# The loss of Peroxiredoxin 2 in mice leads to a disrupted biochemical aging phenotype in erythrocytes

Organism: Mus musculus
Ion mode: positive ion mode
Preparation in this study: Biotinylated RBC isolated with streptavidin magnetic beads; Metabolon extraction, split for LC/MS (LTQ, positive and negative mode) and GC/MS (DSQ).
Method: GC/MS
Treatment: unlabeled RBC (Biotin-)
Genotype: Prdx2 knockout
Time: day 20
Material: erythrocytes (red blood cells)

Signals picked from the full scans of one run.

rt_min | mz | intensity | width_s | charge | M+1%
4.69 | 75.0 | 1.1e6 | 1 | 1 | 12
4.69 | 188.1 | 7.5e5 | 1 | 1 | 14
4.69 | 70.0 | 7.0e5 | 1 | - | -
4.72 | 72.1 | 3.1e6 | 1 | - | -
4.72 | 119.8 | 1.1e6 | 1 | 1 | 9
4.72 | 255.2 | 5.5e5 | 1 | 1 | 25
4.73 | 86.1 | 5.3e7 | 1 | 1 | 5
4.73 | 73.0 | 2.6e7 | 1 | 1 | 8
4.73 | 85.2 | 6.9e6 | 1 | - | -
4.73 | 198.1 | 6.4e6 | 1 | 1 | 17
4.73 | 77.0 | 6.1e6 | 1 | 1 | 12
4.73 | 58.1 | 4.1e6 | 1 | - | -
4.73 | 56.1 | 3.6e6 | 1 | - | -
4.73 | 57.1 | 2.5e6 | 1 | - | -
4.73 | 70.1 | 2.1e6 | 1 | - | -
4.73 | 127.1 | 1.5e6 | 1 | - | -
4.73 | 84.1 | 1.1e6 | 1 | - | -
4.73 | 76.1 | 1.1e6 | 2 | - | -
4.73 | 71.1 | 1.1e6 | 1 | - | -
4.73 | 130.1 | 1.1e6 | 1 | - | -
4.73 | 170.0 | 9.1e5 | 1 | 1 | 13
4.73 | 69.1 | 8.9e5 | 1 | - | -
4.73 | 197.2 | 8.8e5 | 2 | - | -
4.73 | 59.1 | 6.4e5 | 1 | - | -
4.73 | 55.1 | 5.8e5 | 1 | - | -
4.73 | 143.1 | 4.1e5 | 1 | 1 | 18
4.73 | 54.0 | 3.8e5 | 1 | - | -
4.73 | 120.2 | 7.9e5 | 1 | 1 | 12
4.74 | 190.1 | 5.1e5 | 2 | - | -
4.75 | 116.1 | 1.2e7 | 1 | 1 | 13
4.75 | 147.1 | 2.7e6 | 1 | 1 | 19
4.75 | 115.2 | 1.8e6 | 1 | - | -
4.75 | 190.2 | 5.5e5 | 2 | - | -
4.75 | 100.0 | 3.7e5 | 1 | - | -
4.77 | 170.2 | 4.5e5 | 1 | - | -
4.85 | 75.0 | 1.6e6 | 1 | - | -
4.85 | 82.1 | 1.4e6 | 1 | - | -
4.85 | 55.1 | 1.3e6 | 1 | - | -
4.85 | 67.1 | 1.2e6 | 1 | 1 | 10
4.85 | 81.1 | 8.0e5 | 1 | - | -
4.85 | 59.1 | 6.6e5 | 1 | 1 | 10
4.85 | 83.1 | 4.9e5 | 1 | - | -
4.88 | 143.1 | 2.1e6 | 1 | 1 | 12
4.89 | 72.2 | 7.4e5 | 1 | - | -
4.89 | 70.0 | 3.7e5 | 1 | - | -
4.91 | 102.1 | 1.1e7 | 1 | 1 | 11
4.91 | 73.0 | 9.9e6 | 1 | 1 | 11
4.91 | 147.1 | 4.5e6 | 1 | 1 | 16
4.91 | 204.2 | 7.4e5 | 2 | - | -
4.91 | 176.2 | 7.1e5 | 1 | 1 | 22
4.91 | 59.1 | 4.8e5 | 1 | - | -
4.92 | 101.0 | 6.3e5 | 1 | - | -
4.92 | 66.0 | 5.4e5 | 1 | - | -
4.92 | 146.1 | 5.1e5 | 1 | - | -
4.92 | 72.0 | 4.9e5 | 2 | - | -
4.92 | 58.1 | 3.7e5 | 1 | - | -
5.01 | 130.1 | 6.3e5 | 1 | 1 | 18
5.01 | 174.1 | 4.0e5 | 1 | - | -
5.01 | 188.1 | 5.5e5 | 1 | - | -
5.03 | 355.1 | 1.0e6 | 1 | 1 | 37
5.03 | 73.0 | 3.2e6 | 2 | 1 | 11
5.03 | 267.0 | 1.2e6 | 1 | 1 | 30
5.03 | 72.2 | 5.1e5 | 1 | - | -
5.08 | 158.2 | 4.7e5 | 1 | - | -
5.10 | 147.1 | 1.0e6 | 3 | 1 | 16
5.13 | 191.2 | 6.0e5 | 1 | - | -
5.31 | 147.1 | 1.2e6 | 2 | - | -
5.32 | 91.1 | 3.4e6 | 1 | - | -
5.32 | 92.1 | 2.1e6 | 1 | 1 | 6
5.32 | 148.1 | 1.2e6 | 1 | 1 | 19
5.32 | 77.0 | 5.1e5 | 2 | - | -
5.32 | 65.1 | 4.5e5 | 1 | - | -
5.39 | 241.0 | 4.9e5 | 1 | 1 | 17
5.41 | 248.1 | 4.6e5 | 1 | 1 | 26
5.42 | 73.0 | 5.3e6 | 1 | 1 | 9
5.42 | 221.2 | 1.8e6 | 1 | 1 | 20
5.42 | 147.1 | 1.3e6 | 1 | - | -
5.42 | 225.1 | 4.4e5 | 1 | - | -
5.42 | 336.2 | 3.9e5 | 1 | 1 | 37
5.42 | 207.1 | 8.9e5 | 2 | 1 | 23
5.45 | 126.1 | 1.3e6 | 2 | 1 | 11
5.45 | 56.1 | 5.8e5 | 2 | - | -
5.45 | 70.1 | 4.5e5 | 2 | - | -
5.45 | 84.1 | 4.4e5 | 2 | - | -
5.45 | 71.1 | 7.2e5 | 2 | - | -
5.45 | 99.2 | 5.5e5 | 2 | - | -
5.56 | 221.1 | 2.3e6 | 1 | 1 | 23
5.56 | 225.1 | 1.3e6 | 1 | - | -
5.56 | 207.1 | 8.2e5 | 6 | 1 | 25
5.56 | 248.1 | 6.3e5 | 1 | 1 | 25
5.56 | 72.3 | 5.7e5 | 1 | - | -
5.56 | 77.0 | 5.1e5 | 2 | 1 | 13
5.56 | 226.1 | 4.1e5 | 1 | - | -
5.56 | 73.1 | 4.3e6 | 1 | 1 | 10
5.56 | 147.1 | 1.1e6 | 2 | - | -
5.63 | 72.4 | 1.1e6 | 1 | - | -
5.63 | 73.1 | 8.2e6 | 1 | 1 | 9
5.63 | 147.1 | 3.8e6 | 1 | 1 | 19
5.63 | 192.1 | 9.9e5 | 1 | 1 | 23
5.63 | 151.1 | 8.8e5 | 1 | - | -
5.63 | 174.1 | 8.1e5 | 1 | 1 | 19
5.63 | 103.1 | 7.5e5 | 1 | 1 | 11
5.63 | 77.0 | 6.7e5 | 2 | - | -
5.63 | 72.0 | 6.5e5 | 2 | - | -
5.63 | 133.0 | 4.1e5 | 1 | - | -
5.69 | 100.1 | 8.8e5 | 1 | 1 | 10
5.79 | 211.1 | 4.2e5 | 1 | 1 | 23
5.81 | 174.2 | 6.6e5 | 1 | 1 | 14
5.99 | 189.2 | 4.4e5 | 1 | - | -
6.00 | 147.1 | 1.2e6 | 2 | 1 | 17
6.13 | 170.1 | 5.5e5 | 2 | 1 | 17
6.18 | 297.4 | 7.4e6 | 2 | - | -
6.18 | 311.8 | 4.9e5 | 1 | - | -
6.18 | 299.1 | 1.9e8 | 1 | 1 | 23
6.18 | 314.1 | 2.2e7 | 1 | 1 | 26
6.18 | 283.1 | 1.1e7 | 1 | 1 | 22
6.18 | 211.0 | 9.2e6 | 1 | 1 | 15
6.18 | 193.0 | 6.3e6 | 1 | 1 | 22
6.18 | 296.6 | 5.7e6 | 2 | - | -
6.18 | 225.1 | 4.6e6 | 1 | 1 | 22
6.18 | 131.0 | 3.2e6 | 1 | - | -
6.18 | 295.7 | 3.0e6 | 1 | - | -
6.18 | 312.9 | 2.9e6 | 1 | - | -
6.18 | 192.1 | 2.4e6 | 1 | - | -
6.18 | 294.7 | 1.7e6 | 1 | - | -
6.18 | 227.1 | 1.5e6 | 1 | 1 | 17
6.18 | 132.1 | 1.5e6 | 1 | - | -
6.18 | 210.1 | 1.2e6 | 1 | - | -
6.18 | 206.1 | 1.1e6 | 1 | - | -
6.18 | 269.0 | 1.1e6 | 2 | - | -
6.18 | 190.1 | 1.1e6 | 1 | - | -
6.18 | 293.9 | 1.0e6 | 1 | - | -
6.18 | 179.0 | 8.2e5 | 1 | - | -
6.18 | 165.0 | 7.4e5 | 1 | - | -
6.18 | 267.1 | 6.8e5 | 1 | - | -
6.18 | 224.3 | 6.3e5 | 1 | - | -
6.18 | 183.0 | 5.8e5 | 1 | - | -
6.18 | 253.1 | 5.1e5 | 1 | - | -
6.18 | 167.0 | 4.9e5 | 1 | 1 | 14
6.18 | 223.1 | 4.7e5 | 1 | - | -
6.18 | 104.0 | 4.6e5 | 1 | - | -
6.18 | 268.1 | 4.1e5 | 1 | - | -
6.18 | 120.1 | 4.0e5 | 1 | - | -
6.19 | 73.0 | 7.3e7 | 1 | 1 | 8
6.19 | 133.0 | 1.5e7 | 1 | 1 | 16
6.19 | 297.8 | 1.1e7 | 1 | - | -
6.19 | 207.1 | 9.6e6 | 1 | 1 | 24
6.19 | 147.1 | 7.3e6 | 1 | 1 | 12
6.19 | 191.0 | 6.6e6 | 1 | - | -
6.19 | 296.9 | 6.0e6 | 2 | - | -
6.19 | 91.1 | 4.0e6 | 1 | - | -
6.19 | 296.1 | 3.1e6 | 2 | - | -
6.19 | 92.1 | 3.1e6 | 1 | 1 | 9
6.19 | 59.1 | 2.6e6 | 1 | - | -
6.19 | 205.1 | 2.4e6 | 1 | - | -
6.19 | 189.1 | 2.1e6 | 1 | - | -
6.19 | 119.0 | 2.0e6 | 1 | - | -
6.19 | 77.0 | 2.0e6 | 1 | - | -
6.19 | 115.0 | 1.9e6 | 1 | - | -
6.19 | 181.0 | 1.7e6 | 1 | 1 | 15
6.19 | 137.0 | 1.6e6 | 1 | 1 | 6
6.19 | 221.1 | 1.5e6 | 1 | - | -
6.19 | 121.0 | 1.4e6 | 1 | - | -
6.19 | 117.0 | 1.3e6 | 1 | - | -
6.19 | 151.1 | 1.3e6 | 1 | 1 | 14
6.19 | 312.3 | 1.2e6 | 1 | - | -
6.19 | 103.0 | 1.1e6 | 1 | - | -
6.19 | 71.1 | 1.1e6 | 1 | - | -
6.19 | 162.1 | 1.1e6 | 1 | - | -
6.19 | 105.0 | 1.0e6 | 1 | - | -
6.19 | 177.1 | 7.9e5 | 1 | - | -
6.19 | 293.2 | 7.5e5 | 1 | - | -
6.19 | 281.7 | 6.9e5 | 1 | - | -
6.19 | 146.2 | 6.8e5 | 1 | - | -
6.19 | 57.1 | 6.4e5 | 1 | - | -
6.19 | 70.2 | 6.2e5 | 1 | - | -
6.19 | 145.3 | 6.0e5 | 1 | - | -
6.19 | 311.1 | 5.8e5 | 1 | - | -
6.19 | 61.1 | 5.8e5 | 1 | - | -
6.19 | 58.1 | 5.6e5 | 1 | - | -
6.19 | 89.1 | 5.5e5 | 1 | - | -
6.19 | 116.1 | 5.5e5 | 1 | - | -
6.19 | 180.0 | 5.3e5 | 1 | - | -
6.19 | 163.1 | 5.1e5 | 1 | - | -
6.19 | 222.2 | 4.7e5 | 1 | - | -
6.19 | 292.3 | 4.6e5 | 1 | - | -
6.19 | 118.1 | 4.6e5 | 1 | - | -
6.19 | 78.1 | 4.4e5 | 1 | - | -
6.19 | 130.3 | 4.4e5 | 1 | - | -
6.19 | 72.0 | 1.7e6 | 2 | - | -
6.21 | 70.1 | 5.5e5 | 2 | - | -
6.23 | 170.2 | 7.1e5 | 1 | 1 | 15
6.42 | 147.1 | 8.5e5 | 3 | - | -
6.42 | 72.2 | 5.1e5 | 1 | - | -
6.42 | 141.2 | 4.7e5 | 1 | - | -
6.43 | 142.1 | 5.4e6 | 1 | 1 | 12
6.43 | 73.0 | 2.7e6 | 2 | 1 | 11
6.43 | 216.2 | 3.7e5 | 1 | 1 | 18
6.45 | 341.1 | 7.9e5 | 1 | - | -
6.49 | 174.1 | 1.1e6 | 1 | 1 | 14
6.55 | 147.1 | 1.4e6 | 1 | 1 | 20
6.75 | 73.0 | 2.7e6 | 2 | - | -
6.75 | 72.5 | 5.5e5 | 3 | - | -
6.75 | 208.1 | 4.0e5 | 3 | - | -
6.77 | 207.1 | 1.8e6 | 3 | - | -
6.90 | 204.2 | 7.7e6 | 1 | 1 | 20
6.90 | 218.1 | 5.2e6 | 1 | 1 | 19
6.90 | 188.1 | 8.2e5 | 1 | 1 | 20
6.90 | 203.3 | 7.4e5 | 1 | - | -
6.90 | 72.1 | 6.3e5 | 1 | - | -
6.90 | 133.1 | 4.1e5 | 1 | 1 | 18
6.90 | 73.0 | 7.2e6 | 1 | 1 | 12
6.90 | 147.1 | 2.0e6 | 1 | 1 | 13
6.90 | 100.1 | 1.1e6 | 1 | - | -
6.90 | 217.2 | 5.3e5 | 1 | - | -
6.90 | 278.3 | 4.8e5 | 1 | - | -
6.90 | 116.1 | 4.6e5 | 1 | - | -
6.90 | 216.2 | 3.8e5 | 1 | - | -
6.91 | 256.2 | 5.5e5 | 1 | 1 | 14
6.91 | 241.1 | 2.9e6 | 1 | 1 | 20
7.03 | 72.1 | 4.5e5 | 1 | - | -
7.03 | 216.2 | 4.5e5 | 1 | 1 | 19
7.10 | 73.1 | 3.6e6 | 2 | 1 | 13
7.10 | 218.2 | 1.8e6 | 1 | - | -
7.10 | 219.2 | 1.3e6 | 1 | 1 | 27
7.10 | 117.1 | 1.1e6 | 1 | 1 | 16
7.10 | 72.3 | 6.9e5 | 1 | - | -
7.10 | 291.2 | 5.2e5 | 1 | - | -
7.11 | 147.1 | 7.4e5 | 2 | - | -
7.40 | 125.4 | 6.5e5 | 2 | - | -
7.40 | 126.1 | 5.1e6 | 1 | 1 | 8
7.75 | 281.1 | 5.5e5 | 1 | - | -
7.75 | 73.1 | 1.1e6 | 2 | - | -
7.80 | 147.1 | 1.4e6 | 3 | 1 | 19
7.80 | 151.2 | 5.0e5 | 1 | 1 | 17
7.82 | 90.0 | 3.9e5 | 2 | - | -
7.83 | 91.1 | 3.9e6 | 1 | - | -
7.83 | 92.1 | 3.8e6 | 2 | 1 | 11
7.83 | 73.1 | 2.2e6 | 2 | 1 | 11
7.83 | 281.1 | 1.1e6 | 1 | - | -
7.83 | 190.2 | 9.7e5 | 1 | 1 | 23
7.83 | 57.1 | 7.0e5 | 1 | 1 | 10
7.83 | 282.1 | 3.9e5 | 1 | - | -
7.83 | 133.1 | 3.9e5 | 1 | - | -
7.83 | 77.0 | 3.7e5 | 2 | - | -
7.88 | 73.0 | 3.4e6 | 1 | 1 | 8
7.88 | 147.1 | 1.4e6 | 1 | 1 | 18
7.88 | 233.2 | 4.6e5 | 1 | 1 | 24
8.07 | 196.1 | 8.2e6 | 1 | 1 | 17
8.07 | 73.0 | 4.4e6 | 1 | 1 | 9
8.07 | 147.1 | 9.3e5 | 1 | - | -
8.07 | 195.2 | 9.1e5 | 1 | - | -
8.07 | 77.0 | 6.4e5 | 1 | - | -
8.11 | 231.1 | 6.1e5 | 2 | - | -
8.12 | 73.1 | 6.2e6 | 1 | 1 | 10
8.12 | 232.1 | 5.9e6 | 1 | 1 | 21
8.12 | 147.1 | 1.4e6 | 2 | 1 | 16
8.12 | 218.1 | 1.3e6 | 1 | 1 | 19
8.12 | 100.1 | 1.1e6 | 1 | 1 | 11
8.12 | 188.2 | 6.2e5 | 1 | 1 | 21
8.12 | 72.0 | 5.8e5 | 2 | - | -
8.12 | 202.2 | 5.0e5 | 1 | - | -
8.15 | 156.1 | 5.0e6 | 1 | 1 | 15
8.15 | 73.0 | 3.6e6 | 1 | 1 | 10
8.15 | 155.3 | 8.0e5 | 2 | - | -
8.15 | 230.2 | 5.2e5 | 2 | - | -
8.15 | 154.7 | 3.9e5 | 1 | - | -
8.38 | 73.1 | 8.6e5 | 1 | - | -
8.38 | 115.1 | 5.4e5 | 1 | - | -
8.79 | 73.0 | 1.7e6 | 1 | - | -
8.79 | 142.1 | 1.6e6 | 1 | - | -
8.79 | 70.0 | 7.9e5 | 1 | 1 | 9
8.82 | 246.1 | 3.6e6 | 1 | 1 | 21
8.82 | 128.1 | 1.1e6 | 1 | - | -
8.82 | 245.3 | 3.8e5 | 2 | - | -
8.82 | 73.0 | 3.3e6 | 2 | 1 | 11
8.82 | 147.1 | 1.2e6 | 2 | 1 | 15
8.82 | 72.2 | 4.7e5 | 2 | - | -
8.82 | 156.1 | 4.4e5 | 2 | - | -
8.82 | 230.2 | 3.8e5 | 2 | - | -
9.08 | 451.1 | 7.3e5 | 1 | 1 | 35
9.08 | 73.0 | 6.4e5 | 2 | 1 | 11
9.23 | 73.1 | 9.1e5 | 1 | - | -
9.29 | 92.1 | 3.3e6 | 1 | 1 | 9
9.29 | 91.1 | 3.2e6 | 1 | - | -
9.29 | 133.1 | 3.8e5 | 1 | - | -
9.30 | 218.3 | 6.6e5 | 2 | 1 | 24
9.35 | 73.0 | 5.0e6 | 1 | 1 | 9
9.35 | 277.2 | 3.5e6 | 1 | 1 | 25
9.35 | 292.3 | 1.7e6 | 1 | 1 | 27
9.35 | 57.1 | 8.4e5 | 1 | 1 | 8
9.35 | 221.2 | 7.6e5 | 2 | 1 | 18
9.35 | 276.4 | 4.1e5 | 1 | - | -
9.41 | 73.0 | 7.7e5 | 2 | - | -
9.41 | 84.1 | 4.0e5 | 1 | 1 | 14
9.56 | 227.2 | 3.3e6 | 1 | 1 | 26
9.56 | 203.2 | 1.9e6 | 1 | 1 | 23
9.56 | 317.2 | 7.4e5 | 1 | - | -
9.56 | 126.2 | 4.1e5 | 2 | - | -
9.56 | 155.2 | 3.9e5 | 1 | - | -
9.56 | 211.2 | 3.7e5 | 1 | 1 | 21
9.56 | 73.0 | 5.4e6 | 1 | 1 | 11
9.56 | 147.1 | 2.5e6 | 1 | 1 | 17
9.56 | 128.1 | 8.4e5 | 1 | 1 | 18
9.56 | 156.1 | 6.8e5 | 1 | - | -
9.56 | 126.0 | 6.6e5 | 1 | 1 | 16
9.56 | 216.2 | 6.6e5 | 1 | - | -
9.56 | 72.2 | 5.6e5 | 1 | - | -
9.56 | 226.4 | 5.4e5 | 1 | - | -
9.71 | 128.8 | 2.4e6 | 2 | - | -
9.71 | 73.0 | 1.7e7 | 1 | 1 | 10
9.71 | 75.0 | 1.1e7 | 1 | 1 | 7
9.71 | 117.0 | 1.1e7 | 1 | 1 | 10
9.71 | 271.2 | 9.3e6 | 1 | 1 | 22
9.71 | 129.1 | 4.1e6 | 1 | - | -
9.71 | 132.1 | 2.9e6 | 1 | - | -
9.71 | 55.1 | 2.7e6 | 1 | - | -
9.71 | 145.1 | 2.1e6 | 1 | - | -
9.71 | 131.1 | 2.1e6 | 1 | - | -
9.71 | 69.1 | 1.2e6 | 1 | 1 | 10
9.71 | 116.3 | 1.2e6 | 1 | - | -
9.71 | 72.0 | 7.7e5 | 2 | - | -
9.71 | 130.1 | 7.6e5 | 1 | - | -
9.71 | 57.1 | 6.8e5 | 1 | - | -
9.71 | 115.5 | 6.5e5 | 2 | - | -
9.71 | 270.1 | 6.2e5 | 2 | - | -
9.71 | 133.1 | 5.7e5 | 2 | - | -
9.71 | 201.3 | 4.6e5 | 1 | - | -
9.71 | 95.1 | 4.4e5 | 1 | - | -
9.71 | 146.1 | 4.3e5 | 1 | - | -
9.71 | 227.3 | 4.3e5 | 1 | - | -
9.71 | 56.1 | 4.2e5 | 1 | - | -
9.71 | 61.1 | 4.1e5 | 1 | 1 | 9
9.71 | 71.1 | 4.0e5 | 1 | - | -
9.71 | 97.1 | 4.0e5 | 1 | - | -
9.71 | 81.0 | 3.8e5 | 1 | - | -
9.72 | 128.2 | 5.4e5 | 2 | - | -
9.74 | 299.1 | 8.2e5 | 1 | 1 | 19
9.74 | 357.2 | 3.7e5 | 1 | - | -
9.83 | 253.1 | 6.0e5 | 1 | 1 | 29
9.84 | 73.1 | 1.6e6 | 1 | 1 | 12
9.84 | 155.1 | 5.1e5 | 2 | - | -
9.84 | 147.2 | 4.6e5 | 3 | - | -
9.84 | 156.1 | 9.3e5 | 1 | 1 | 18
9.84 | 72.5 | 3.9e5 | 2 | - | -
10.02 | 299.1 | 1.0e6 | 1 | - | -
10.02 | 357.2 | 6.3e5 | 1 | 1 | 31
10.02 | 211.1 | 5.4e5 | 1 | - | -
10.02 | 131.1 | 4.7e5 | 1 | - | -
10.02 | 145.9 | 4.6e5 | 2 | - | -
10.02 | 301.2 | 4.5e5 | 1 | - | -
10.03 | 73.0 | 2.1e7 | 1 | 1 | 9
10.03 | 218.1 | 1.9e7 | 1 | 1 | 21
10.03 | 226.1 | 8.9e6 | 1 | 1 | 25
10.03 | 147.1 | 3.9e6 | 1 | 1 | 18
10.03 | 228.1 | 3.4e6 | 1 | 1 | 16
10.03 | 217.2 | 2.3e6 | 2 | - | -
10.03 | 100.0 | 2.2e6 | 1 | - | -
10.03 | 300.1 | 1.2e6 | 1 | - | -
10.03 | 225.0 | 9.5e5 | 1 | - | -
10.03 | 125.0 | 9.1e5 | 1 | 1 | 12
10.03 | 72.0 | 6.6e5 | 2 | - | -
10.03 | 133.0 | 5.2e5 | 2 | - | -
10.03 | 101.1 | 4.6e5 | 1 | - | -
10.03 | 59.1 | 4.2e5 | 2 | - | -
10.03 | 103.0 | 4.0e5 | 1 | 1 | 7
10.03 | 132.1 | 3.9e5 | 2 | - | -
10.03 | 302.2 | 3.8e5 | 1 | - | -
10.03 | 146.2 | 4.5e5 | 2 | - | -
10.03 | 216.3 | 4.5e5 | 2 | - | -
10.11 | 273.1 | 4.6e5 | 1 | 1 | 25
10.11 | 73.0 | 2.0e6 | 1 | 1 | 10
10.11 | 142.1 | 1.3e6 | 1 | 1 | 16
10.11 | 174.2 | 5.8e5 | 1 | 1 | 20
10.16 | 157.1 | 3.9e5 | 1 | 1 | 8
10.24 | 217.1 | 1.1e6 | 2 | - | -
10.24 | 218.2 | 3.7e5 | 1 | - | -
10.24 | 73.1 | 8.8e5 | 3 | - | -
10.24 | 147.1 | 5.6e5 | 2 | 1 | 18
10.50 | 72.5 | 4.5e5 | 2 | - | -
10.50 | 73.1 | 1.7e6 | 1 | 1 | 10
10.55 | 189.2 | 1.1e6 | 1 | - | -
10.55 | 72.1 | 9.7e5 | 1 | - | -
10.55 | 216.2 | 6.3e5 | 1 | - | -
10.55 | 305.2 | 4.1e5 | 1 | - | -
10.55 | 131.1 | 4.1e5 | 1 | - | -
10.55 | 204.1 | 1.9e7 | 1 | 1 | 20
10.55 | 73.0 | 1.3e7 | 1 | 1 | 8
10.55 | 191.2 | 5.0e6 | 1 | 1 | 19
10.55 | 217.1 | 3.8e6 | 1 | 1 | 25
10.55 | 147.1 | 3.7e6 | 1 | 1 | 16
10.55 | 203.2 | 2.2e6 | 1 | - | -
10.55 | 129.1 | 1.3e6 | 1 | - | -
10.55 | 190.3 | 1.0e6 | 1 | - | -
10.55 | 103.0 | 7.8e5 | 1 | - | -
10.55 | 133.1 | 7.5e5 | 1 | 1 | 12
10.55 | 117.0 | 7.2e5 | 1 | 1 | 10
10.55 | 207.1 | 6.9e5 | 5 | - | -
10.55 | 146.2 | 5.9e5 | 1 | - | -
10.55 | 231.1 | 5.4e5 | 1 | 1 | 12
